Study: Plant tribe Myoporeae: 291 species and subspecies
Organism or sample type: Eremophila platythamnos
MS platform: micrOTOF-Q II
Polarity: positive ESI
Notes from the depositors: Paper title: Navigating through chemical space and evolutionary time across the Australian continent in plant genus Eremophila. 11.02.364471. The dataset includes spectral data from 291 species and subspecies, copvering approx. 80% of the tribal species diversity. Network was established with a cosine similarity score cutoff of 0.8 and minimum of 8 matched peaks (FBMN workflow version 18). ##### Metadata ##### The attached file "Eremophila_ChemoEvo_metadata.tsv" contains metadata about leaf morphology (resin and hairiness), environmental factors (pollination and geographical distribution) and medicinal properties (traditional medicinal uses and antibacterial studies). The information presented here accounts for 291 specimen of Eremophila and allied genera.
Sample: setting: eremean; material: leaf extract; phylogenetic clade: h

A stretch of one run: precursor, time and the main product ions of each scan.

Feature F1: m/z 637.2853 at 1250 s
{"msms": [[581.243,100],[582.247,42],[273.216,16],[301.214,12],[525.176,12],[285.235,6],[302.222,6],[583.272,5],[161.132,5],[299.194,5],[255.217,5],[213.163,5],[393.145,4],[217.102,4],[242.223,4],[281.182,4],[635.407,4],[175.151,4],[253.198,4],[71.058,4],[121.100,4],[218.117,4],[535.356,4]]}

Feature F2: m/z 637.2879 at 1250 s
{"msms": [[581.238,100],[582.243,37],[393.085,10],[301.212,10],[123.114,9],[525.172,9],[273.215,9],[299.200,8],[319.222,8],[263.183,6],[426.189,6],[255.282,6],[137.171,6],[189.163,6],[303.222,6],[525.287,6],[333.074,5],[526.179,5],[119.087,5],[286.169,5],[626.443,5]]}

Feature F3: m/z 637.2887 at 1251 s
{"msms": [[581.235,100],[582.247,42],[301.214,18],[525.204,14],[129.072,10],[393.092,10],[583.248,10],[525.159,9],[302.211,8],[299.205,8],[281.197,8],[301.277,6],[121.096,6],[303.227,6],[317.327,6],[273.218,6],[319.233,6],[331.097,6],[583.327,6],[83.047,5],[189.202,5],[526.233,5]]}

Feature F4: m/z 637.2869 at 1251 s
{"msms": [[581.239,100],[582.256,47],[525.173,22],[273.218,18],[299.199,15],[301.214,14],[121.070,10],[282.202,8],[189.156,8],[319.230,7],[175.072,7],[535.214,6]]}

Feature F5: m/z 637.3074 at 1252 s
{"msms": [[637.302,100],[581.242,84],[582.257,29],[301.213,23],[273.215,21],[525.203,12],[289.244,10],[123.111,9],[269.215,8],[319.230,7],[135.118,7],[187.150,7],[147.119,7],[109.111,6],[583.574,6],[635.437,6],[281.178,6],[145.097,6],[306.235,6],[199.146,6],[213.153,6],[581.547,6]]}

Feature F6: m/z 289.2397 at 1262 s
{"msms": [[95.085,100],[81.068,81],[121.102,51],[109.100,48],[107.082,47],[93.069,46],[135.114,28],[69.069,22],[123.115,22],[119.084,19],[67.056,17],[79.052,16],[96.091,13],[105.068,12],[83.085,12],[201.162,11],[111.116,9],[145.097,9],[151.117,8],[159.115,8],[187.154,8],[125.098,8],[69.036,7],[110.108,7],[149.130,7],[82.073,7],[97.104,7],[122.111,7],[91.052,7],[97.065,7],[163.147,7],[94.070,6],[134.104,6],[147.116,6],[163.110,6],[162.131,6]]}

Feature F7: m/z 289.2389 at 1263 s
{"msms": [[81.069,100],[95.086,81],[107.083,58],[109.100,58],[93.068,50],[121.101,50],[123.116,38],[69.069,31],[135.116,31],[96.088,19],[149.132,17],[67.054,17],[159.119,16],[105.071,14],[97.061,13],[94.071,12],[133.101,10],[119.084,9],[145.101,9],[122.101,9],[151.112,9],[82.073,9],[110.108,7],[91.052,7],[165.170,7],[109.065,7],[191.175,7],[152.115,7],[187.160,6],[79.052,6],[83.087,6],[97.103,6],[139.112,6],[134.101,5],[77.040,5],[134.973,5]]}

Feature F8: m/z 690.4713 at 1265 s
{"msms": [[337.236,100],[338.241,16],[319.228,13],[169.121,5],[123.115,4],[339.231,3],[320.227,3],[207.136,2]]}

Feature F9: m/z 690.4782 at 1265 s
{"msms": [[337.236,100],[338.244,19],[319.226,12],[169.120,5],[339.243,3],[301.214,3],[320.226,3],[207.156,2]]}

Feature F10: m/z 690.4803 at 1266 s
{"msms": [[337.237,100],[338.242,18],[319.224,16],[169.121,10],[320.234,5],[339.236,4],[125.094,3],[209.150,3],[207.140,3],[301.212,2],[123.123,2],[170.131,2],[253.221,2],[486.199,2]]}

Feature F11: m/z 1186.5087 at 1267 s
{"msms": [[593.273,100],[594.277,43],[595.277,11],[596.306,3]]}

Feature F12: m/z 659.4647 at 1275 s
{"msms": [[305.245,100],[306.252,25],[287.231,21],[289.249,15],[290.252,10],[301.211,9],[319.235,9],[288.235,7],[323.250,6],[269.220,5],[147.115,5],[189.163,4],[123.135,4],[139.114,4],[221.184,4],[270.225,4],[137.093,4],[123.111,4],[150.133,4],[273.225,3],[221.147,3],[163.092,3],[223.160,3],[131.088,3],[215.182,3],[241.191,3],[318.238,3],[161.101,3],[173.133,3],[235.173,3],[147.163,3],[149.129,3],[158.096,3],[119.094,2],[159.115,2],[321.221,2]]}

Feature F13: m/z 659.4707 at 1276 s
{"msms": [[305.247,100],[306.249,21],[287.238,17],[289.250,14],[301.217,9],[273.219,7],[149.130,7],[147.120,5],[163.146,4],[139.106,4],[270.231,4],[288.231,4],[123.115,4],[269.218,4],[135.118,4],[288.303,3],[271.241,3],[290.249,3],[323.254,3],[149.168,3],[255.219,3],[175.154,3],[319.220,3],[273.256,3],[193.153,3],[270.327,3],[302.222,3],[81.067,2],[95.087,2],[229.202,2],[324.269,2],[256.223,2],[607.498,2],[274.214,2],[231.196,2],[221.150,2]]}

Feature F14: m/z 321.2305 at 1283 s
{"msms": [[85.063,100],[81.071,39],[95.084,34],[113.060,32],[121.103,27],[119.087,22],[175.150,18],[93.069,16],[135.117,15],[133.099,13],[67.054,11],[79.052,11],[91.055,10],[109.103,10],[147.114,10],[107.084,10],[86.066,9],[123.114,8],[97.065,8],[139.108,7],[159.114,7],[83.085,7],[149.140,7],[143.100,7],[273.215,7],[187.153,6],[105.070,6],[136.111,6],[165.118,5],[83.048,5],[145.102,5],[111.080,5],[137.094,5],[177.123,5],[227.160,5]]}

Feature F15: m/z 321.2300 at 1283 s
{"msms": [[85.063,100],[121.103,34],[93.068,32],[119.082,28],[135.115,26],[81.070,25],[139.114,23],[95.082,20],[113.061,18],[175.144,16],[107.083,16],[79.054,14],[109.094,14],[133.097,13],[86.069,13],[67.056,11],[123.114,10],[201.158,10],[159.116,9],[71.049,9],[149.134,8],[69.039,8],[83.084,8],[94.073,7],[163.147,7],[163.105,7],[69.068,7],[105.076,7],[173.132,6],[245.158,6],[99.079,6],[147.120,6],[149.087,6],[211.150,5]]}

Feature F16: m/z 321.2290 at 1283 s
{"msms": [[85.065,100],[139.109,26],[121.100,25],[93.069,24],[135.117,21],[81.072,17],[175.155,17],[95.086,17],[113.060,16],[67.055,12],[149.131,8],[133.102,8],[123.115,8],[119.081,7],[187.149,6],[113.094,6],[191.138,6],[147.112,6],[79.053,5],[83.052,5],[86.065,5],[189.137,5],[148.116,5],[108.104,5],[107.085,4],[145.103,4],[140.127,4],[215.179,4],[109.067,4],[159.120,4]]}

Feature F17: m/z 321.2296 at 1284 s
{"msms": [[85.065,100],[135.115,41],[121.102,38],[81.068,29],[93.068,28],[67.053,24],[113.060,20],[95.083,20],[119.086,17],[139.112,16],[133.102,16],[175.151,16],[123.116,15],[107.089,13],[109.100,13],[147.114,12],[143.086,11],[71.045,9],[145.101,9],[77.037,8],[136.115,8],[131.083,7],[110.104,7],[137.094,7],[97.102,7],[125.098,7],[183.139,6],[159.114,6],[191.172,6],[129.100,6],[69.031,5],[123.054,5],[79.056,5],[83.047,5],[83.088,5],[173.142,5]]}

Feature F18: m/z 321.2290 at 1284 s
{"msms": [[85.063,100],[121.101,48],[81.068,28],[113.059,26],[93.070,25],[135.116,23],[67.052,21],[139.110,19],[119.087,18],[95.084,15],[175.147,13],[86.067,11],[133.100,10],[69.070,9],[96.089,8],[114.060,7],[303.236,7],[97.101,7],[147.114,7],[83.048,7],[111.076,7],[71.046,7],[94.076,6],[277.209,6],[289.258,6],[278.169,6],[189.159,6],[107.087,6],[123.120,6],[113.098,6],[137.126,5],[163.146,5],[205.159,5],[91.053,4],[105.109,4]]}

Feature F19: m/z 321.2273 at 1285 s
{"msms": [[85.063,100],[121.100,23],[135.117,20],[119.084,19],[81.068,19],[113.060,17],[67.051,14],[175.149,14],[95.083,13],[107.087,11],[149.131,11],[93.070,11],[139.115,8],[133.101,7],[163.143,7],[147.117,6],[113.101,6],[176.153,6],[79.052,6],[145.097,5],[109.099,5],[137.096,5],[177.123,5],[151.106,5],[161.134,5],[83.083,5],[158.156,5],[250.176,5],[144.087,4],[123.115,4],[159.120,4],[86.064,4]]}

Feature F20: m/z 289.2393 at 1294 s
{"msms": [[95.085,100],[81.069,59],[109.099,53],[121.099,50],[93.070,40],[107.086,34],[135.115,25],[69.071,20],[123.116,15],[83.084,12],[151.110,11],[96.086,10],[145.101,10],[191.178,10],[139.111,9],[131.103,8],[97.102,8],[175.140,8],[133.100,8],[149.135,8],[159.114,7],[137.056,6],[105.070,6],[147.123,6],[111.083,6],[111.121,6],[173.142,6],[94.069,6],[177.166,5]]}

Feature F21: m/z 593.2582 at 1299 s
{"msms": [[533.249,100],[534.258,49],[574.325,17],[540.540,17],[81.070,17],[185.157,16],[575.307,16],[287.042,15],[548.410,15]]}

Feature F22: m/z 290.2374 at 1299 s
{"msms": [[95.085,100],[81.069,70],[107.085,60],[109.101,45],[121.102,41],[93.069,36],[135.117,26],[69.068,22],[67.052,16],[123.118,14],[151.112,13],[187.146,11],[105.074,11],[149.147,11],[151.142,10],[97.064,9],[111.122,9],[122.102,9],[111.080,9],[131.084,8],[175.144,8],[83.085,8],[159.129,8],[133.098,8],[173.136,7],[82.071,7],[108.088,7],[91.052,7],[68.067,6],[97.098,6],[139.111,6],[137.139,6],[119.084,5],[96.091,5],[79.054,5],[134.103,5]]}

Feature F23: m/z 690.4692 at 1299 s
{"msms": [[337.236,100],[338.242,29],[301.212,13],[319.222,11],[209.152,6],[151.107,6],[302.218,6],[259.214,5],[289.181,5],[299.233,5]]}

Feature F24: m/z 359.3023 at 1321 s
{"msms": [[71.085,100],[85.100,87],[95.087,74],[81.070,61],[83.085,44],[97.100,42],[123.114,35],[109.102,35],[267.264,26],[111.114,24],[99.118,21],[341.299,20],[67.056,19],[69.068,18],[57.067,11],[127.146,9],[151.140,8],[179.183,8],[96.087,8],[342.310,8],[285.277,7],[341.357,7],[103.075,7],[84.086,6],[138.136,6],[249.255,6],[173.150,5],[268.263,5],[112.117,5],[257.237,5],[98.108,5]]}

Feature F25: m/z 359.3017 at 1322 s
{"msms": [[71.085,100],[85.101,84],[95.085,72],[109.100,53],[123.116,44],[81.069,41],[83.085,37],[97.102,35],[341.303,31],[267.267,28],[69.069,26],[111.116,15],[67.053,15],[57.069,13],[285.278,12],[96.088,11],[137.132,11],[86.104,11],[85.062,10],[99.119,10],[125.124,8],[249.256,8],[268.282,7],[84.119,6],[113.129,6],[84.089,5],[119.089,5],[112.119,5],[342.327,4],[89.059,4],[110.099,4],[72.086,4],[203.178,4],[151.173,4],[128.147,4],[151.155,4]]}

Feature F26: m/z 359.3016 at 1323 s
{"msms": [[71.085,100],[85.100,81],[95.086,75],[81.070,47],[97.102,45],[83.084,38],[109.099,36],[123.116,25],[267.266,22],[99.116,21],[111.116,16],[69.067,16],[341.299,14],[57.068,13],[137.130,11],[67.053,11],[268.272,8],[285.272,6],[249.251,6],[96.089,6],[86.106,6],[342.307,5],[113.131,5],[151.154,4],[75.040,4],[97.061,4],[70.069,3],[99.084,3],[73.064,3],[89.058,3],[155.145,3],[230.128,3],[98.102,3],[250.263,3],[127.147,3]]}

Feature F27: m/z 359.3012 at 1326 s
{"msms": [[85.100,100],[95.084,99],[71.085,86],[109.098,41],[123.116,29],[83.083,27],[81.067,26],[97.100,24],[111.116,18],[69.071,17],[267.271,15],[67.055,15],[341.309,14],[342.324,14],[96.086,13],[285.281,11],[72.087,10],[99.118,10],[98.104,10],[137.131,9],[82.070,9],[86.114,7],[110.104,7],[249.260,6],[127.148,6],[84.075,6],[141.186,5],[151.140,5],[124.124,5]]}

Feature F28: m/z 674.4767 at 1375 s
{"msms": [[321.241,100],[322.251,14],[277.217,10],[303.227,9],[337.232,8],[121.101,7],[139.109,6],[289.288,6],[323.234,6],[114.057,5],[113.061,5],[85.070,5],[95.083,4],[338.253,4],[289.251,4],[340.242,4],[193.156,4],[271.247,4],[285.220,4]]}

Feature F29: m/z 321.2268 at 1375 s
{"msms": [[85.064,100],[121.101,50],[113.060,39],[175.144,26],[95.085,24],[133.101,19],[135.114,16],[93.066,13],[119.083,13],[159.113,12],[107.084,12],[81.067,11],[105.064,10],[177.132,9],[67.054,9],[84.076,8],[109.104,7],[139.111,7],[171.117,7],[151.114,6],[124.124,6],[86.068,6],[155.085,6],[163.118,6]]}

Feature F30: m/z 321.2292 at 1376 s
{"msms": [[85.064,100],[121.102,39],[113.058,36],[175.149,31],[67.054,25],[135.115,25],[119.086,19],[139.109,17],[107.084,17],[93.069,15],[81.071,14],[95.085,13],[133.102,12],[123.115,10],[111.078,10],[86.067,8],[159.114,8],[69.067,7],[105.066,7],[109.107,6],[136.113,6],[193.166,6],[250.144,6],[82.074,5],[125.094,5],[277.238,5],[255.201,5],[147.111,5],[114.062,5],[207.107,5],[153.129,5],[163.103,5]]}

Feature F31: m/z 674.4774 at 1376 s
{"msms": [[321.239,100],[322.243,30],[303.232,11],[277.216,8],[285.214,7],[113.058,5],[175.150,4],[189.167,3],[323.261,3],[121.096,3],[337.226,3],[193.162,3],[337.272,2],[133.095,2],[304.227,2],[96.086,2],[340.225,2]]}

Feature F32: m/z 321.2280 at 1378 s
{"msms": [[85.064,100],[121.099,28],[81.069,24],[135.114,22],[67.056,20],[95.084,15],[113.060,14],[175.146,12],[69.067,10],[93.067,10],[139.110,10],[109.098,10],[149.130,8],[111.089,8],[119.086,7],[148.118,7],[116.060,6],[86.066,6],[200.157,6],[187.141,6],[207.168,5],[107.085,5],[133.068,5],[176.147,5],[192.140,5],[79.058,4],[123.109,4],[106.064,4]]}

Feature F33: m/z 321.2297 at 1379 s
{"msms": [[85.065,100],[175.146,25],[113.057,24],[95.084,24],[93.069,22],[121.101,21],[81.071,19],[135.112,15],[119.083,11],[67.061,8],[149.129,8],[109.098,8],[83.081,7],[107.082,7],[122.101,7],[177.160,7],[123.110,6],[139.109,6],[159.116,6],[133.105,6],[151.102,6],[160.119,6],[69.076,5]]}

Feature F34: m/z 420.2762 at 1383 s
{"msms": [[392.291,100],[420.282,35],[393.298,31],[376.255,11],[85.079,8],[134.097,6],[191.138,6],[335.098,5]]}

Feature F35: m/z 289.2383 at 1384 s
{"msms": [[95.084,100],[81.069,82],[121.101,67],[107.084,59],[93.071,54],[109.101,52],[123.115,36],[69.069,36],[135.116,35],[67.052,27],[83.085,24],[105.067,22],[119.086,21],[97.100,18],[96.089,17],[133.105,14],[139.111,12],[79.056,12],[136.117,12],[187.142,11],[108.087,10],[77.037,9],[109.069,9],[145.096,9],[110.103,8],[149.134,8],[162.131,8],[151.108,8],[175.145,7],[147.112,7],[177.153,7],[171.114,6],[153.121,6],[111.114,6],[163.156,6],[159.118,6]]}

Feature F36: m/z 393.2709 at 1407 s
{"msms": [[376.256,100],[377.260,25],[149.025,21],[378.260,5],[293.200,3],[71.084,2]]}

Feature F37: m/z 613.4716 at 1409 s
{"msms": [[613.478,100],[335.254,19],[175.158,10],[123.113,10],[337.273,10],[595.478,8],[261.222,8],[333.261,8],[271.234,7],[147.109,7],[259.207,7],[159.116,6],[503.366,6],[161.128,5],[321.228,5],[596.483,5],[277.224,5],[489.343,5],[337.334,5],[81.066,5],[301.252,5],[521.489,5],[231.221,5],[393.293,5],[149.133,5],[263.157,5],[109.105,4],[217.149,4],[261.196,4],[336.261,4],[273.226,4],[338.296,4]]}

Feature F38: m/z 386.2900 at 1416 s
{"msms": [[358.308,100],[359.309,17],[359.361,10],[360.321,5],[69.069,4],[86.104,4],[107.071,4]]}

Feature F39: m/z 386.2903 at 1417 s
{"msms": [[358.308,100],[359.312,33],[147.082,5],[161.095,4],[360.307,4],[164.113,4],[100.113,4],[145.101,4]]}

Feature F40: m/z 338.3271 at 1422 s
{"msms": [[83.084,100],[97.101,67],[69.069,57],[95.083,37],[109.098,35],[111.116,34],[114.089,30],[81.068,29],[100.076,29],[85.100,28],[135.118,27],[71.084,26],[128.105,26],[121.103,24],[97.064,21],[149.134,18],[142.125,18],[139.111,17],[107.085,17],[72.080,16],[86.059,15],[93.069,15],[111.079,15],[156.134,13],[181.156,11],[70.070,10],[303.300,10],[79.055,10],[125.098,10],[123.116,10],[247.237,8],[153.127,8],[125.131,8],[163.149,8],[136.120,8],[67.052,8]]}
